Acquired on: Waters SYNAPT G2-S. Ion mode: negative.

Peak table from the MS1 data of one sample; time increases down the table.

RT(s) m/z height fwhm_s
862 267.159 4.7e2 130
862 735.489 4.3e2 58
862 817.579 4.1e2 55
862 269.139 3.9e2 47
862 645.489 3.6e2 26
862 325.159 3.5e2 41
865 739.545 4.4e2 55
865 537.458 4.0e2 23
865 750.479 3.2e2 32
868 1002.663 6.1e2 20
868 734.532 5.9e2 32
868 295.152 3.3e2 32
868 299.185 3.0e2 29
868 215.133 2.8e2 43
873 847.602 4.9e2 23
873 499.339 4.0e2 55
873 681.458 3.2e2 35
873 287.185 3.0e2 43
876 719.517 5.9e2 142
876 212.915 5.3e2 78
876 230.990 4.8e2 169
876 237.081 3.7e2 53
876 630.519 3.0e2 32
879 601.490 5.6e2 78
879 449.417 3.5e2 32
879 501.442 3.3e2 29
879 251.131 3.0e2 29
882 792.436 4.1e2 29
882 1040.561 3.9e2 107
885 341.101 5.7e2 104
885 451.433 5.7e2 44
885 836.591 4.4e2 20
885 503.459 4.4e2 32
885 740.612 4.4e2 23
885 93.057 3.2e2 58
885 310.145 3.2e2 38
888 868.524 4.6e2 127
891 693.492 5.6e2 32
891 115.000 5.4e2 154
891 913.535 5.0e2 131
891 755.407 4.6e2 78
891 211.139 4.1e2 44
891 453.376 4.0e2 32
891 409.390 3.6e2 32
891 151.049 3.6e2 23
891 797.451 3.5e2 87
894 654.562 5.5e2 32
894 345.130 4.0e2 58
897 754.497 4.1e2 72
897 382.166 3.6e2 44
897 770.621 3.6e2 26
897 477.304 3.5e2 29
897 585.331 3.3e2 32
897 797.572 3.2e2 17
902 762.564 5.6e2 67
902 737.542 5.2e2 37
902 165.029 5.1e2 110
902 956.575 4.0e2 46
902 1121.829 3.9e2 14
902 267.124 3.9e2 26
902 441.235 3.7e2 46
902 756.409 3.7e2 55
902 157.910 3.4e2 49
902 364.868 3.1e2 23
905 1094.813 4.3e2 14
905 249.188 3.9e2 40
905 265.951 3.4e2 61
905 463.290 3.4e2 29
905 243.182 3.3e2 61
905 377.150 3.3e2 29
905 225.153 3.1e2 44
911 206.999 4.4e2 70
911 641.337 3.4e2 26
911 914.534 3.0e2 47
914 341.188 5.7e2 35
914 733.531 5.0e2 105
914 186.120 4.5e2 145
914 794.591 4.4e2 20
914 808.643 3.2e2 24
917 751.456 5.0e2 37
917 694.623 4.6e2 23
920 269.139 4.1e2 64
923 822.655 4.7e2 44
923 976.774 4.6e2 14
923 741.444 4.2e2 29
923 365.144 4.0e2 35
923 848.609 3.1e2 29
923 405.254 3.0e2 26
926 791.553 5.5e2 96
926 800.633 4.1e2 35
931 425.242 4.8e2 96
931 251.132 4.6e2 41
931 726.337 3.5e2 26
931 332.916 3.4e2 87
931 339.248 3.2e2 41
931 223.103 3.0e2 40
931 333.933 2.8e2 26
934 718.524 5.1e2 90
934 202.946 3.0e2 29
937 753.494 5.9e2 58
